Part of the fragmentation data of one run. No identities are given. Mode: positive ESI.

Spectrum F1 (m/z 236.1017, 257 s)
125.096 62
143.109 48
146.917 57
147.050 55
189.114 100
199.049 32
203.954 65
207.054 55
207.916 64
208.114 51
216.943 69
217.943 32
222.104 45
227.080 36

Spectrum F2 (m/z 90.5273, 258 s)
79.020 18
88.023 100

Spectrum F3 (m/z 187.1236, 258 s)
134.942 18
152.948 30
170.965 48
171.100 11
187.120 100

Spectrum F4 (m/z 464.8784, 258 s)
290.907 22
314.855 25
332.863 34
368.882 57
392.829 25
410.849 24
428.844 49
429.857 20
440.148 19
446.860 100
447.862 24
448.875 21
463.262 28
464.875 48

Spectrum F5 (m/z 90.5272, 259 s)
79.016 7
79.121 6
82.538 16
88.024 100
88.127 9
88.524 16
90.529 25

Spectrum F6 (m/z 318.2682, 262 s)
88.079 67
116.072 57
185.913 61
194.911 43
216.879 64
223.923 52
248.942 67
266.853 47
268.077 41
269.917 100
279.883 65
298.137 70
299.905 60
311.739 51

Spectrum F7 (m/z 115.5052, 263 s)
106.491 100

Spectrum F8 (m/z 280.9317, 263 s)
157.924 49
184.936 49
185.947 54
188.973 34
194.907 37
202.951 40
211.957 48
212.951 49
239.938 49
248.943 35
251.083 62
258.904 42
270.915 34
278.925 100

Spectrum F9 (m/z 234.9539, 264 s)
155.921 17
156.916 18
157.923 16
176.933 16
191.946 21
193.948 21
198.935 18
202.953 39
207.048 14
209.066 32
209.965 23
211.958 56
216.940 27
234.956 100

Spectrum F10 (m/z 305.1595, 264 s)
133.109 6
143.052 9
156.988 7
211.190 6
229.120 10
244.930 5
251.079 4
260.932 5
277.107 6
285.127 5
286.945 10
290.079 5
303.142 7
305.157 100

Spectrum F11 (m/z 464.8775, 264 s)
202.119 20
277.856 20
314.857 37
374.823 20
382.859 24
394.810 19
398.853 20
400.361 24
410.832 28
428.843 26
446.862 100
447.861 19
448.854 25
464.874 35

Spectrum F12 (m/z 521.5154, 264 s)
215.870 20
265.885 20
313.851 17
391.770 17
418.339 17
437.880 17
459.236 17
467.774 19
473.823 16
490.501 23
498.491 54
507.499 100
507.991 40
511.002 17

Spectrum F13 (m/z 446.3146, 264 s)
87.045 22
110.078 24
129.060 20
156.078 100
157.082 46
233.075 30
241.054 23
267.840 20
271.921 29
370.898 21
410.840 20
420.334 34
429.316 24
429.458 24

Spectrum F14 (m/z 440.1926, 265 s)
103.075 55
185.139 46
189.009 45
214.989 100
275.014 69
392.002 45
409.025 77
411.311 45
411.866 64
420.351 42
425.184 60
431.172 56
431.695 77
432.182 43

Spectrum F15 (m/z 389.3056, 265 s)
146.081 43
269.922 23
270.243 100
288.166 20
314.853 24
316.845 22
336.892 20
350.881 22
352.885 34
354.893 26
368.890 24
370.896 34
387.215 22
389.303 89

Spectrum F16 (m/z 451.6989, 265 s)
126.972 53
185.916 36
186.992 23
259.012 26
290.840 28
350.192 23
388.818 27
396.855 51
414.207 24
418.184 27
425.304 24
440.185 100
440.690 27
449.298 24

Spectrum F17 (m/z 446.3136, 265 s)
103.075 100
147.104 80
225.112 47
226.900 45
228.143 45
244.905 75
245.913 46
262.917 71
306.863 58
373.859 50
377.202 49
389.353 51
390.365 59
392.833 78

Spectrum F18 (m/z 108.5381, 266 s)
86.007 48
88.024 100
89.962 88
100.033 66
104.039 70

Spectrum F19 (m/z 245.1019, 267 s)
155.127 9
186.110 14
193.048 11
221.927 16
230.968 13
232.941 12
234.927 10
236.102 12
243.117 7
245.103 100

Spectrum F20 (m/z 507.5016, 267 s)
117.092 11
209.075 9
300.908 12
303.881 11
328.964 10
332.873 13
390.995 10
404.274 15
414.347 9
420.874 13
441.819 11
498.492 42
505.742 10
507.500 100

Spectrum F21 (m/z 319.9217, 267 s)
196.926 36
200.040 60
214.923 88
223.928 36
230.929 42
232.938 100
236.878 42
237.080 38
241.953 59
271.912 45
299.899 38
301.072 41
308.875 35
318.151 64

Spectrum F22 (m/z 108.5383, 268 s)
87.003 67
89.962 100
95.029 47
100.037 56
102.033 50

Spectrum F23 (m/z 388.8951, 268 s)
314.839 15
316.858 19
338.886 16
344.835 17
350.877 17
351.211 18
352.865 34
354.875 16
368.897 18
370.884 53
372.896 24
386.657 20
387.199 24
388.893 100

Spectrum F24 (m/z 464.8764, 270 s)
282.889 15
314.852 43
330.875 17
332.863 16
350.889 17
368.059 12
369.881 19
374.796 13
392.828 57
428.848 41
446.864 100
447.866 17
448.209 12
453.203 12

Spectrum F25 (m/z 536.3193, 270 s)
99.082 19
147.104 18
154.018 17
199.128 18
213.148 16
267.109 18
469.368 17
486.152 22
501.799 18
508.261 19
516.266 17
524.775 17
533.846 18
536.316 100

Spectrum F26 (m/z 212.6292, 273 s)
129.038 22
157.928 23
170.121 17
173.931 20
174.119 24
177.103 17
183.111 30
188.978 17
192.113 32
193.950 48
193.980 21
201.125 100
203.116 19
210.126 99

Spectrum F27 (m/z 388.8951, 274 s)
117.997 36
203.082 35
298.829 41
334.868 43
347.843 37
350.894 57
352.879 45
359.866 51
368.885 75
369.953 43
370.882 100
377.875 57
386.890 44
388.898 46

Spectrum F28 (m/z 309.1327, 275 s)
241.931 7
251.040 6
253.925 8
260.912 7
272.879 14
273.187 13
285.123 7
289.038 6
290.902 18
291.894 8
292.904 6
297.098 8
307.148 7
309.134 100

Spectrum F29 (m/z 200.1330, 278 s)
128.104 42
141.960 50
142.014 47
159.971 37
176.976 100
183.141 40
188.123 88
194.910 30

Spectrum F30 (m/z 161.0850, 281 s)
84.962 28
120.983 18
125.987 100
129.065 29
138.020 36
141.959 14
143.998 79
150.078 54
156.033 20
156.147 14
158.087 3

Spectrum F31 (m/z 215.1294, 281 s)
105.056 100
106.061 26
123.064 17
174.972 21
215.125 18

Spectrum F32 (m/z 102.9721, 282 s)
79.019 26
84.959 100
88.025 46

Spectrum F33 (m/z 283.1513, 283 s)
154.056 17
157.926 17
171.118 18
172.150 25
175.924 17
189.075 19
198.085 22
220.096 54
240.230 21
260.163 17
260.916 18
263.090 16
267.921 21
283.151 100

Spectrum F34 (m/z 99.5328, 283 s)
79.019 27
80.991 16
82.013 25
88.022 100
97.031 72

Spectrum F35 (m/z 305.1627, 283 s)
154.061 4
171.136 15
189.081 4
202.052 3
203.914 4
213.886 4
233.099 12
242.111 5
245.079 6
245.899 4
253.078 4
292.118 5
303.139 6
305.161 100

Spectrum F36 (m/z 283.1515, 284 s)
134.073 17
163.036 17
167.061 20
168.078 33
171.139 39
175.091 23
181.157 16
184.939 24
226.897 18
237.064 21
240.234 32
260.910 18
266.943 17
283.149 100

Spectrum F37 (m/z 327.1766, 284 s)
139.056 4
171.140 12
189.047 5
211.100 5
221.925 4
233.105 4
255.115 7
263.079 4
264.123 11
283.904 4
289.091 4
307.104 13
308.905 9
327.176 100

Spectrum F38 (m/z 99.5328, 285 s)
79.017 30
88.025 100
91.026 22
97.008 19
97.030 80

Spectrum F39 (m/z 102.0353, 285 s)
79.019 30
84.961 100
88.019 19
100.033 27

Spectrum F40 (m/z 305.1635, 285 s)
167.067 8
171.137 10
173.051 4
189.080 4
224.129 6
224.953 4
233.098 4
237.061 5
243.112 4
245.073 4
263.081 5
275.092 4
288.899 4
305.160 100

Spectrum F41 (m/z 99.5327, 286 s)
78.992 10
79.016 2
82.013 11
88.025 100
89.024 13
92.930 3
97.031 15
97.090 2

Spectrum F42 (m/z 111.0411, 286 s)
79.018 45
88.023 100
97.028 50
100.033 52
102.054 11
106.032 52

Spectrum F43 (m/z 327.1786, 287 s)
152.063 12
154.058 10
171.134 28
189.084 19
193.950 13
211.094 10
233.065 19
255.115 21
259.081 9
263.086 28
264.122 11
307.106 30
308.906 11
327.174 100

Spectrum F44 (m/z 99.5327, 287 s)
78.995 20
79.018 4
88.024 100
90.947 11
97.011 19
97.029 78

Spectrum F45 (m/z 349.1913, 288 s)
145.015 9
145.050 12
171.141 10
189.078 17
233.072 9
233.113 10
234.103 17
262.914 21
263.079 9
269.905 12
271.924 15
306.868 9
333.165 10
349.188 100

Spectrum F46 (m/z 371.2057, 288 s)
77.041 6
171.136 10
171.166 6
224.113 8
233.072 7
233.104 10
255.114 28
277.130 13
316.851 6
327.175 7
349.691 12
351.153 18
369.158 6
371.202 100

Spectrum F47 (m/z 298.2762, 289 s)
178.117 28
237.085 24
240.233 19
254.919 23
259.981 23
260.235 28
262.252 23
263.901 29
279.238 23
280.262 100
283.173 39
289.089 30
291.739 23
298.280 54

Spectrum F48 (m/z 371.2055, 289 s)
154.058 36
194.948 41
197.040 39
234.937 48
266.245 100
267.257 35
270.887 37
277.130 40
292.139 36
296.842 35
316.848 34
321.015 34
327.167 34
338.891 37

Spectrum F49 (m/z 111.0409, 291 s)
74.978 95
79.021 100
87.006 64
97.013 84
97.028 72
99.015 87

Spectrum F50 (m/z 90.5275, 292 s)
79.019 56
81.520 37
88.023 100
88.526 22

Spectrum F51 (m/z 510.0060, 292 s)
247.935 19
287.153 24
321.926 17
388.974 19
397.193 21
418.986 18
425.145 21
434.827 18
493.798 21
498.492 59
506.816 25
507.300 28
507.497 100
508.013 25

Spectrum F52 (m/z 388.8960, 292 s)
103.075 7
119.089 16
203.911 10
292.910 13
315.841 8
321.872 10
361.877 10
368.877 33
370.885 35
374.181 9
386.881 9
387.238 100
387.310 14
388.892 18

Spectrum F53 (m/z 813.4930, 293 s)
145.029 14
225.080 15
226.226 12
349.077 12
460.228 17
504.172 14
607.728 17
628.060 13
644.387 12
646.756 12
671.726 14
725.460 13
759.356 15
813.499 100

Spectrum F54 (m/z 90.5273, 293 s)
82.537 13
88.024 100
90.528 16

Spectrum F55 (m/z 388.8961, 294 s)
256.881 33
292.898 28
316.857 44
317.852 35
346.866 27
350.872 32
352.879 29
368.876 39
369.157 40
370.883 66
372.884 35
379.166 28
387.234 94
388.895 100

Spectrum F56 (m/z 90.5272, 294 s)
79.019 16
88.024 100
88.526 15

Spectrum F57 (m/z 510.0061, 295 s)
266.929 24
307.159 23
316.124 22
316.870 21
324.392 22
326.384 22
333.147 24
385.204 23
498.495 35
507.291 44
507.493 100
507.827 30
507.991 23
508.026 49

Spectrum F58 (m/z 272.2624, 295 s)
133.063 13
137.134 18
145.053 18
205.097 13
224.237 19
228.893 13
234.950 33
242.919 22
250.937 16
251.105 18
254.249 100
254.964 25
261.911 13
262.920 27

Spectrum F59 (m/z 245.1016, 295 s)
103.091 9
133.064 7
188.032 10
194.975 12
199.116 11
212.933 11
224.127 8
231.927 13
232.924 12
240.929 17
245.100 100

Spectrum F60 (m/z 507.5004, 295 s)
275.859 23
339.386 21
364.886 20
379.876 26
381.349 23
433.936 27
450.152 20
452.020 26
465.155 29
488.810 32
498.489 97
499.000 27
505.340 30
507.499 100

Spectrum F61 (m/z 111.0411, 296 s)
88.022 100
97.029 41
98.035 22

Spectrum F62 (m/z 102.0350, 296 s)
79.020 14
84.960 100
88.026 22
97.027 29

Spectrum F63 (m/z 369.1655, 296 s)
184.940 13
266.247 28
269.175 14
315.132 26
324.871 7
333.137 29
351.152 47
352.157 15
353.197 7
357.875 8
359.884 8
362.013 9
367.215 8
369.161 100

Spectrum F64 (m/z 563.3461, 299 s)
115.088 5
231.065 5
304.123 5
304.850 6
351.214 4
352.865 5
387.873 6
396.857 8
412.791 5
423.809 5
433.450 5
540.668 4
561.325 6
563.341 100

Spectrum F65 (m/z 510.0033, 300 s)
250.917 17
342.931 22
381.383 23
404.487 23
411.198 18
431.944 20
442.188 22
453.328 18
490.825 20
498.494 71
507.249 19
507.297 24
507.502 100
508.006 20

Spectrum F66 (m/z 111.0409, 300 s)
87.005 47
88.023 100
91.028 39
96.954 12
97.028 53
97.105 5

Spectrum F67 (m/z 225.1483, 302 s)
144.044 16
151.030 17
159.967 28
165.922 14
173.935 23
184.973 21
189.158 15
201.961 20
208.175 9
225.146 100

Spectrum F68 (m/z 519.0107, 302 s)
211.953 19
349.918 21
360.082 18
383.852 22
423.217 24
430.397 19
457.316 18
470.978 20
498.494 49
498.991 20
501.065 18
507.498 100
508.007 27
512.017 24

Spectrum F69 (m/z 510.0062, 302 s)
103.075 27
173.102 26
177.116 27
193.124 27
290.158 35
301.166 25
357.026 26
430.366 34
443.245 29
454.927 31
455.800 27
466.474 29
498.494 99
507.496 100

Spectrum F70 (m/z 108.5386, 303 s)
79.523 64
97.028 42
98.516 63
99.536 54
108.536 100

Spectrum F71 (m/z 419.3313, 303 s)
241.195 5
284.818 5
296.823 6
316.266 100
316.359 7
317.267 18
318.264 6
330.380 5
339.904 6
361.172 6
364.207 4
369.385 4
402.317 4
419.325 31

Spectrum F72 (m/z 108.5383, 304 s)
78.937 45
87.002 100
88.024 70
89.965 48
90.074 54
97.030 67
100.035 50

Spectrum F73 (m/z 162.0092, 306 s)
84.960 34
85.963 12
102.973 33
125.982 28
138.007 21
143.959 21
143.995 64
145.996 20
162.010 100

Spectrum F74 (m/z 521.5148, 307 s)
133.083 44
196.914 40
247.944 36
276.936 47
303.157 40
464.803 37
498.497 54
499.013 100
499.143 36
505.803 35
507.471 39
507.503 96
516.506 33
519.341 34

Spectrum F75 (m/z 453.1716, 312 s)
219.040 4
220.210 3
330.381 4
350.860 4
382.196 4
384.876 3
405.489 4
412.822 3
423.962 5
424.824 3
427.341 7
433.858 4
437.193 4
453.169 100

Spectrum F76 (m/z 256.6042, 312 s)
107.085 24
135.083 52
140.984 18
194.944 17
203.020 19
203.111 15
236.086 76
236.947 45
241.922 22
244.134 20
245.065 14
245.090 100
254.103 53
255.059 15

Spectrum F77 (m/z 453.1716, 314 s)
105.069 33
202.957 41
226.073 40
257.116 33
268.247 38
299.171 43
353.140 54
353.869 32
409.267 100
416.829 43
421.837 33
428.888 38
433.217 36
447.153 44

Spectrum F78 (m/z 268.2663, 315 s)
95.086 12
161.075 10
176.940 12
203.142 18
204.112 13
212.916 8
221.933 10
222.890 11
239.241 12
248.938 23
250.938 11
251.907 11
252.034 5
268.266 100

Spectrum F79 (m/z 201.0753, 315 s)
113.132 13
135.966 4
167.021 9
182.960 9
184.967 5
201.076 100

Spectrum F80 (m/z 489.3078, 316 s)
193.089 4
213.128 5
236.073 3
275.886 4
303.232 4
324.809 4
349.806 5
353.827 5
400.325 4
418.808 4
442.930 4
463.822 4
486.951 4
489.303 100

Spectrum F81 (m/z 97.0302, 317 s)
79.021 100

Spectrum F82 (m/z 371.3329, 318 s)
85.028 23
254.254 22
268.268 100
268.859 9
269.265 8
291.891 9
293.112 7
300.871 8
309.346 8
316.842 8
329.882 11
333.180 11
358.975 11
368.884 15

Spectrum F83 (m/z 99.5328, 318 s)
79.017 18
81.013 11
88.024 100
97.028 41

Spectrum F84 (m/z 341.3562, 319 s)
109.031 2
142.071 2
174.078 2
177.015 2
207.072 3
219.055 3
237.080 3
259.160 2
268.264 100
269.266 9
284.857 3
286.864 2
332.889 3
341.352 65

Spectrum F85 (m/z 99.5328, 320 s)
79.019 21
88.025 100
97.027 39

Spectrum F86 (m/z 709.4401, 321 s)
175.091 1
251.160 1
279.230 1
281.164 1
283.196 1
373.852 2
384.264 1
418.878 1
420.835 1
537.284 2
587.239 1
667.371 2
706.726 2
709.435 100

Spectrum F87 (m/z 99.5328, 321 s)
79.018 83
87.005 14
88.023 100
90.949 11
91.026 8
97.028 12

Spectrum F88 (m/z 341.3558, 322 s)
199.171 5
211.096 4
211.206 3
233.099 6
242.107 3
252.123 3
263.083 2
264.121 5
268.264 100
268.324 5
269.269 30
308.294 4
333.134 2
341.352 76

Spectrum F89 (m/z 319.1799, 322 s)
162.032 23
189.072 18
194.911 15
199.168 31
218.094 17
241.938 22
254.879 16
264.898 25
271.930 18
272.893 17
282.907 17
307.107 22
317.153 16
319.177 100

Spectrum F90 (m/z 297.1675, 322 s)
123.043 11
125.103 12
154.059 12
167.064 11
199.173 19
200.175 12
220.098 21
253.132 13
263.079 11
270.922 12
277.170 9
277.214 9
293.905 10
297.167 100

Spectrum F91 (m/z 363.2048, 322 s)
100.990 30
124.117 39
173.048 32
177.024 32
219.042 31
233.104 30
263.081 42
277.130 44
341.130 95
343.260 72
359.148 47
360.272 33
361.304 31
363.204 100

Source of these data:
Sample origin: Homo sapiens
Mass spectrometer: maXis
Sample: clinical group: healthy; material: facial skin swab; method: C18 reverse phase, ESI positive, maXis; extract: ethanol-water 1:1
Dataset: Shiseido skin samples
MassIVE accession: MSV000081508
